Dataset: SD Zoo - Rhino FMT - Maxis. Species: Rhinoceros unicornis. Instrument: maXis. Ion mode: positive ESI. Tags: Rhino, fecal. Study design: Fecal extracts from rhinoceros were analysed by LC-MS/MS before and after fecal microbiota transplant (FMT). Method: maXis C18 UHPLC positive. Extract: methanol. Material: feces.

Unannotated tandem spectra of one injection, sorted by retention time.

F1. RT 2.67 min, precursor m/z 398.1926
#mz	Int.
86.097	43
110.074	91
122.073	44
188.072	43
225.047	49
234.116	54
243.054	57
289.151	48
307.167	48
316.167	150
317.157	71
318.186	56
319.170	57
331.220	46
334.178	303
335.172	94
337.180	125
352.185	1000
353.189	247
398.193	703

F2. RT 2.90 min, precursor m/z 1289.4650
#mz	Int.
102.054	46
146.083	160
234.111	133
262.109	1000
263.112	84
288.160	44
292.140	392
293.144	62
389.175	45
407.182	878
408.185	194
535.233	43
553.241	726
554.246	182
555.242	77

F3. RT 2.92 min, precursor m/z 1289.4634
#mz	Int.
102.054	62
146.082	158
234.110	135
259.151	56
262.107	1000
263.110	220
292.139	374
293.144	74
377.148	53
389.162	101
390.170	72
407.181	812
408.183	248
535.236	52
553.238	868
554.242	232
555.243	72

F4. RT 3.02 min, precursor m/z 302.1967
#mz	Int.
79.057	44
82.067	49
83.050	106
84.082	308
93.069	89
95.085	66
97.065	49
100.076	513
101.061	257
105.070	52
112.076	1000
113.078	77
121.102	102
123.081	48
131.085	74
138.090	45
138.127	95
139.110	85
140.071	515
149.096	103
156.101	115
166.122	248
167.105	67
168.102	199
184.133	349
202.148	41
220.169	86
222.150	45
224.167	55
238.180	401
248.164	82
266.176	594
267.179	122
284.188	86
302.195	681

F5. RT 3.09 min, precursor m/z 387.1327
#mz	Int.
128.071	49
140.067	42
153.024	42
157.022	53
157.085	41
193.033	40
195.035	242
197.080	41
213.044	711
214.045	54
231.054	1000
232.057	79
249.065	569
267.076	52
328.215	40
352.214	47
367.220	40
385.180	46
385.230	68
387.131	47

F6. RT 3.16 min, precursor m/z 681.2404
#mz	Int.
148.077	89
190.051	94
255.112	45
259.105	58
301.117	657
302.121	131
319.129	1000
320.131	160
335.130	49
337.137	194
345.111	54

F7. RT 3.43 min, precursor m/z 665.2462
#mz	Int.
204.064	54
261.119	58
275.142	56
285.117	88
287.132	76
288.137	72
303.134	363
304.142	80
319.131	108
321.146	1000
322.147	137
325.142	62
327.132	112
347.122	102
482.226	109
484.241	74
603.249	71

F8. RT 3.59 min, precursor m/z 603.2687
#mz	Int.
227.060	212
245.071	394
246.073	48
263.081	607
264.084	69
281.092	42
415.165	1000
416.169	223
417.170	41
433.175	52

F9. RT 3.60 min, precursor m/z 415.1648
#mz	Int.
209.049	186
227.060	566
228.062	52
245.070	1000
246.073	72
263.080	612
264.081	53

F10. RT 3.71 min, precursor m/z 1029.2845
#mz	Int.
369.065	285
370.069	51
387.076	876
388.079	167
699.175	1000
700.178	381
701.181	100

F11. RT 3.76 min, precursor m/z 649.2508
#mz	Int.
148.076	152
154.052	111
275.101	40
287.142	64
301.121	318
302.116	61
303.134	65
305.150	1000
306.153	143
315.132	46
433.197	40
450.203	318
451.210	176
452.216	65
476.184	69
477.186	56
605.262	141
606.268	79
631.239	72

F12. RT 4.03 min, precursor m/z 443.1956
#mz	Int.
101.062	56
119.086	53
130.087	45
135.079	43
136.063	60
142.090	51
144.101	74
160.097	291
161.101	55
170.116	49
188.132	74
203.057	53
223.067	76
241.076	454
242.078	77
258.172	58
259.086	934
260.087	97
277.097	1000
278.099	138
295.107	114
302.196	106
315.135	50
372.239	65
441.243	77
441.293	58
443.192	77

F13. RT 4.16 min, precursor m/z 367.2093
#mz	Int.
84.082	31
93.071	54
105.070	46
110.978	31
131.085	31
149.059	35
160.074	31
181.092	36
196.098	42
209.082	36
213.162	63
233.131	31
237.107	65
247.083	32
259.115	32
265.086	39
287.139	34
293.083	31
297.074	40
308.117	40
332.220	31
350.245	30
351.213	40
365.191	160
367.209	1000

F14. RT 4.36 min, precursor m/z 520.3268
#mz	Int.
95.087	21
119.084	35
123.043	32
127.083	30
135.120	27
146.069	22
175.033	21
187.114	23
197.078	22
216.104	30
251.124	27
277.151	21
295.158	30
363.156	21
370.190	23
402.263	29
403.267	28
413.118	26
420.280	31
421.292	22
477.112	21
502.321	35
517.293	24
518.283	33
518.317	41
520.328	1000

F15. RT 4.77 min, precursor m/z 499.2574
#mz	Int.
251.097	50
269.107	334
270.110	40
287.118	599
288.121	84
305.128	1000
306.130	101
323.138	107
499.259	107

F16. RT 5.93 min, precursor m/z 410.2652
#mz	Int.
98.984	43
179.070	41
179.109	45
223.096	94
237.109	60
238.253	1000
239.258	141
244.982	42
251.094	49
256.263	316
336.230	66
351.174	49
392.263	60
410.263	46

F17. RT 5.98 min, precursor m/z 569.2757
#mz	Int.
122.060	26
123.042	58
147.117	30
165.049	27
179.066	41
181.086	32
193.084	28
195.100	35
197.079	28
209.080	48
211.089	33
219.100	28
225.074	35
235.128	32
237.108	62
251.126	56
260.136	31
265.098	34
267.118	45
295.148	52
299.257	42
311.145	53
325.165	33
359.178	34
435.219	26
503.317	33
509.250	35
510.255	49
525.261	26
541.276	28
551.262	33
567.267	61
567.314	38
567.371	37
569.276	1000

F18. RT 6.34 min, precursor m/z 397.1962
#mz	Int.
119.090	69
123.080	118
131.085	101
133.102	77
135.119	54
145.102	105
163.111	62
165.090	117
193.088	61
209.077	150
223.093	70
235.128	55
237.120	67
267.116	67
309.174	68
311.191	53
329.197	55
397.200	1000

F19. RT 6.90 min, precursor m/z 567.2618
#mz	Int.
565.246	1000
567.259	198

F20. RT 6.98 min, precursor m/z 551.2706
#mz	Int.
123.040	58
137.058	66
165.053	48
179.067	58
193.083	92
197.077	100
209.080	46
223.092	54
237.107	94
251.128	47
291.120	40
293.140	48
307.155	83
335.189	48
465.230	58
478.220	42
479.289	54
481.295	61
509.254	105
522.226	244
523.236	120
523.274	132
524.243	52
549.349	53
551.266	1000

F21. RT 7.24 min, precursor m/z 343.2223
#mz	Int.
81.069	53
101.060	44
123.042	79
137.098	57
183.063	63
197.076	61
250.117	38
341.205	54
341.269	129
343.222	1000

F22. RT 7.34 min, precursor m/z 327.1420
#mz	Int.
109.063	376
121.063	719
123.044	1000
135.119	433
139.077	429
186.222	900
187.230	457
237.110	476

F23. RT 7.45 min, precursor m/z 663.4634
#mz	Int.
123.043	78
137.060	57
197.077	66
209.081	42
237.111	50
251.048	44
253.138	51
269.188	45
271.118	51
275.133	57
323.152	53
325.161	49
329.155	52
365.196	53
437.193	45
661.466	52
663.467	1000

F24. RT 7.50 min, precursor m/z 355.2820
#mz	Int.
121.064	72
121.103	54
179.104	53
181.081	78
209.080	86
295.145	64
338.341	105
355.283	1000

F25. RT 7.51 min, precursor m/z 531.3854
#mz	Int.
107.084	48
121.063	44
123.042	185
123.081	46
137.059	56
138.064	62
181.082	66
193.085	49
209.074	71
211.098	60
223.094	44
254.147	40
267.122	68
285.129	62
305.144	47
329.162	39
351.172	37
357.163	42
531.389	1000

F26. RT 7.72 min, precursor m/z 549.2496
#mz	Int.
137.059	36
163.072	45
193.085	40
195.098	56
209.077	32
251.125	36
421.241	73
422.249	41
423.258	34
434.204	42
435.221	37
436.223	32
448.233	46
449.235	60
451.248	69
452.251	44
461.193	35
462.240	33
463.220	52
477.233	34
478.240	48
479.255	34
491.246	51
493.262	90
494.243	36
495.275	103
521.257	372
522.256	73
523.210	32
523.269	472
524.271	81
533.267	49
535.270	42
547.280	50
547.386	35
549.250	1000

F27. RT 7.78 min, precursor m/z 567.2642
#mz	Int.
123.042	39
151.148	34
175.110	40
177.088	41
179.068	36
181.085	50
189.127	31
193.086	52
209.080	69
219.101	32
223.093	39
226.951	32
237.108	56
253.104	47
267.118	42
277.145	39
293.137	54
295.156	41
323.145	36
325.162	34
351.151	39
352.221	33
479.255	34
494.256	38
495.271	108
496.277	44
509.233	57
523.270	237
524.251	131
525.252	86
539.267	239
540.276	50
549.242	50
565.276	80
565.362	67
567.262	1000

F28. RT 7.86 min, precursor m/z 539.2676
#mz	Int.
123.043	67
137.058	69
179.070	27
181.075	30
193.086	48
195.096	34
197.082	28
207.098	36
209.080	37
237.111	42
238.110	33
251.127	31
255.121	33
279.122	29
291.160	27
293.137	25
295.152	52
331.217	30
349.163	38
351.182	25
353.196	34
409.217	28
479.255	28
479.365	35
480.254	54
537.249	35
537.365	30
537.394	28
539.267	1000

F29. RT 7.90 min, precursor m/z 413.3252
#mz	Int.
121.063	53
123.046	75
123.081	48
147.119	54
149.098	45
149.133	54
161.134	70
173.131	46
207.100	49
209.077	118
217.166	61
251.089	58
279.113	53
345.242	42
413.325	1000

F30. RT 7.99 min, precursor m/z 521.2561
#mz	Int.
123.043	35
193.082	27
211.096	20
233.116	19
261.136	14
277.137	22
295.156	25
433.237	14
448.259	14
449.266	23
450.272	19
462.241	62
463.260	30
493.263	31
494.263	19
519.261	38
521.256	1000

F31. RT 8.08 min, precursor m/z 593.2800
#mz	Int.
123.043	112
167.115	43
181.084	117
196.102	45
197.081	112
209.076	77
221.115	52
235.096	81
237.115	82
237.145	44
261.186	57
329.160	58
345.161	45
489.270	64
533.250	99
534.258	91
591.266	98
593.275	1000

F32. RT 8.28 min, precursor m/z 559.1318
#mz	Int.
107.087	33
123.042	187
123.082	41
137.057	68
140.068	35
164.920	33
179.067	27
181.085	90
193.119	27
195.102	31
197.078	74
197.113	33
209.079	44
221.118	58
223.058	36
223.095	52
225.042	44
235.132	49
237.110	121
251.122	30
267.124	76
295.113	33
295.149	46
299.062	26
301.211	86
307.152	50
311.147	43
313.161	36
321.127	26
353.195	29
357.073	33
359.153	28
557.291	79
557.455	26
559.130	1000

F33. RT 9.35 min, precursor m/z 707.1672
#mz	Int.
123.041	53
132.986	29
137.057	22
179.068	31
181.086	26
183.064	16
193.085	31
195.101	28
197.081	40
209.078	23
213.110	17
223.064	28
223.098	20
231.064	19
237.114	32
238.111	21
251.124	24
293.138	20
293.178	18
295.154	42
311.147	34
329.156	19
331.151	18
351.188	20
355.072	31
357.063	30
361.023	24
403.199	23
407.238	19
421.216	25
531.246	17
703.527	22
704.449	19
705.313	19
705.390	34
707.168	1000

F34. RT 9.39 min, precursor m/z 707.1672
#mz	Int.
123.041	93
137.057	72
181.081	43
193.044	36
193.087	61
195.102	69
197.075	40
200.949	46
211.093	42
237.110	49
242.845	39
251.099	42
251.127	41
253.107	47
267.121	38
271.115	46
283.117	68
309.163	55
311.151	114
311.188	41
312.153	37
329.155	83
335.183	48
337.167	42
363.178	59
365.153	38
367.176	43
369.189	39
385.182	68
399.202	39
409.221	44
421.214	56
433.255	38
704.348	45
705.369	84
707.169	1000

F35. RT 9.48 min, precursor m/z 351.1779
#mz	Int.
123.042	179
123.080	48
125.021	66
163.071	69
179.069	211
179.106	61
181.086	136
184.892	64
193.084	152
205.083	62
219.102	72
221.082	50
223.094	90
233.116	140
235.096	465
235.133	156
236.101	103
237.109	290
263.127	50
279.153	89
291.120	189
291.158	126
293.137	1000
294.138	159
295.113	57
295.156	62
349.124	48
349.169	263
349.239	56
351.176	624

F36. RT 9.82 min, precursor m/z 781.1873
#mz	Int.
123.043	122
137.056	33
138.062	37
177.089	34
179.070	43
181.084	42
184.891	37
195.100	50
205.046	32
209.077	61
211.092	44
216.922	45
221.114	33
226.956	41
235.093	38
237.112	55
251.086	71
251.127	38
255.120	54
293.137	37
297.136	38
309.168	61
337.161	42
351.179	37
369.194	56
381.194	55
383.161	43
385.184	39
397.181	34
407.204	48
425.216	45
441.212	48
455.222	34
467.258	42
779.419	49
781.186	1000

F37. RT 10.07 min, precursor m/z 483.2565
#mz	Int.
123.042	727
137.057	397
163.074	269
177.090	160
179.068	564
179.104	284
181.084	679
193.083	193
195.099	506
197.078	179
207.100	141
209.080	297
209.117	250
221.116	178
223.095	342
235.130	362
237.112	1000
239.092	144
251.129	335
253.103	175
253.141	154
267.118	191
277.140	171
293.136	324
295.152	809
297.132	149
309.169	166
311.143	147
311.186	155
335.185	195
351.178	146
353.196	298
365.192	168
481.244	243
481.274	344
483.258	487

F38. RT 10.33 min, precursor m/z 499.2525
#mz	Int.
90.977	186
123.042	616
137.057	479
158.965	369
165.053	203
177.088	170
179.069	322
179.103	179
181.084	563
191.070	143
193.084	328
195.099	550
196.104	161
197.080	177
209.081	210
223.095	315
226.951	140
235.132	263
237.111	1000
238.115	244
239.125	137
251.126	456
253.103	177
253.141	171
255.120	250
267.123	178
293.136	147
295.151	448
309.167	309
311.148	347
337.163	148
351.181	185
369.188	253
497.231	187
497.272	355
499.250	306

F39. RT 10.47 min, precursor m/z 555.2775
#mz	Int.
90.979	168
123.043	1000
137.058	434
158.964	170
163.075	186
177.089	309
179.067	338
181.084	611
193.084	338
195.099	512
197.079	400
209.080	422
223.095	219
226.951	230
235.132	251
237.110	919
239.091	156
251.126	433
253.103	176
255.122	299
267.121	281
277.141	180
279.121	175
293.134	177
295.152	768
296.160	181
297.132	158
307.150	291
309.135	243
309.168	348
311.147	291
323.147	198
351.180	205
365.194	160
367.163	150
553.303	170

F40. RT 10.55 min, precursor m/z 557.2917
#mz	Int.
121.063	260
123.042	1000
137.058	451
158.965	354
177.090	235
179.068	387
179.105	254
181.084	655
193.084	328
195.100	588
197.079	481
209.080	371
211.095	220
216.924	270
221.115	173
223.092	223
235.130	223
237.111	935
251.126	400
253.107	373
253.140	267
255.122	518
267.120	229
279.119	180
283.114	189
293.137	208
295.152	667
311.148	460
313.164	211
329.155	213
337.161	174
353.194	224
365.193	227
555.275	323
555.311	323
557.287	364
